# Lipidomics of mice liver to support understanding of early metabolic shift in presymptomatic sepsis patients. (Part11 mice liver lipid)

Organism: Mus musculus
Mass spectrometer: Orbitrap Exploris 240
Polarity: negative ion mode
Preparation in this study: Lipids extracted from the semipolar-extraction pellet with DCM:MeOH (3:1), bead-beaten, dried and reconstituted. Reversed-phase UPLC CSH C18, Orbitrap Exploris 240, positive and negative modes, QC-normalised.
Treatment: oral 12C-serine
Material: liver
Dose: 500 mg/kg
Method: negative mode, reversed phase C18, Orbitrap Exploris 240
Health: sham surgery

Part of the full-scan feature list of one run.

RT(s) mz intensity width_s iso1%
53 297.047 8.5e4 7 -
53 460.949 8.4e4 3 -
53 445.977 7.0e4 3 -
53 497.955 6.8e4 3 -
53 451.967 5.4e4 3 -
53 403.048 5.3e4 8 -
53 334.939 4.9e4 14 -
54 586.315 1.7e5 3 23
54 632.817 1.2e5 21 -
54 560.820 5.2e4 15 -
55 381.985 6.3e4 3 -
55 209.834 6.2e4 13 -
55 489.014 5.3e4 3 -
55 644.789 5.2e4 13 -
55 423.927 2.1e5 3 28
55 443.985 1.7e5 3 -
55 465.014 8.9e4 3 -
55 210.012 8.0e4 3 -
55 387.037 7.3e4 3 -
55 211.010 6.2e4 3 -
55 456.963 6.1e4 3 -
55 228.846 5.0e4 10 -
56 498.263 1.1e5 3 36
57 439.940 2.1e5 3 -
57 497.035 7.2e4 3 -
57 430.860 6.0e4 18 -
58 458.001 2.4e5 4 -
58 224.028 1.1e5 4 -
59 479.029 1.3e5 3 -
59 401.052 1.1e5 3 -
59 602.302 2.4e5 4 34
59 748.305 1.9e5 3 -
59 872.245 1.8e5 3 -
59 501.099 1.5e5 3 -
59 696.293 8.7e4 7 -
59 728.301 7.3e4 5 -
59 362.934 7.0e4 9 -
59 726.311 6.8e4 3 -
59 474.262 6.8e4 3 -
60 664.292 2.2e5 3 -
60 552.309 1.9e5 4 41
60 878.263 1.6e5 3 -
60 940.234 9.7e4 4 -
60 670.289 7.9e4 3 -
60 1002.205 5.2e4 3 -
60 326.188 5.1e4 15 -
60 474.999 8.2e4 4 -
60 590.834 4.9e4 14 -
61 246.965 9.1e4 10 -
61 371.065 8.0e4 3 -
61 507.976 7.1e4 3 -
61 391.031 5.4e4 11 -
62 640.247 2.6e5 4 39
62 622.245 1.3e5 3 -
62 660.254 1.2e5 3 -
62 231.932 1.2e5 10 -
62 802.247 7.1e4 4 -
62 512.166 6.5e4 4 -
62 440.909 6.4e4 9 -
62 239.949 5.2e4 12 -
62 786.275 2.5e5 3 36
62 848.245 2.0e5 3 -
62 528.310 2.0e5 3 -
62 578.301 2.0e5 3 -
62 1067.611 1.9e5 3 -
62 640.293 1.7e5 3 -
62 465.247 1.5e5 8 -
62 724.305 1.5e5 3 -
62 784.192 1.2e5 3 -
62 704.300 1.0e5 3 -
62 916.232 9.5e4 4 -
62 295.228 7.0e4 4 -
62 772.287 5.8e4 3 -
62 238.945 5.3e4 6 -
62 535.289 5.2e4 7 -
62 260.932 4.8e4 20 -
62 384.161 4.8e4 6 -
62 227.492 4.8e4 5 -
63 201.071 1.2e5 10 -
63 672.290 8.0e4 7 -
63 258.952 7.6e4 9 -
63 854.263 7.6e4 5 -
63 348.984 7.3e4 7 -
63 284.950 6.1e4 13 -
64 252.996 2.2e5 12 -
64 254.957 2.0e5 40 -
64 700.305 1.7e5 3 -
64 203.074 1.5e5 9 -
64 203.082 1.4e5 9 -
64 678.311 1.0e5 3 -
64 778.247 9.9e4 4 -
64 1043.610 9.1e4 3 -
64 648.291 8.8e4 3 -
64 371.041 7.2e4 7 -
64 299.919 6.3e4 6 -
64 225.002 6.2e4 10 -
64 239.903 5.8e4 6 -
64 554.302 2.3e5 3 34
64 616.292 2.2e5 4 25
64 271.007 1.6e5 12 -
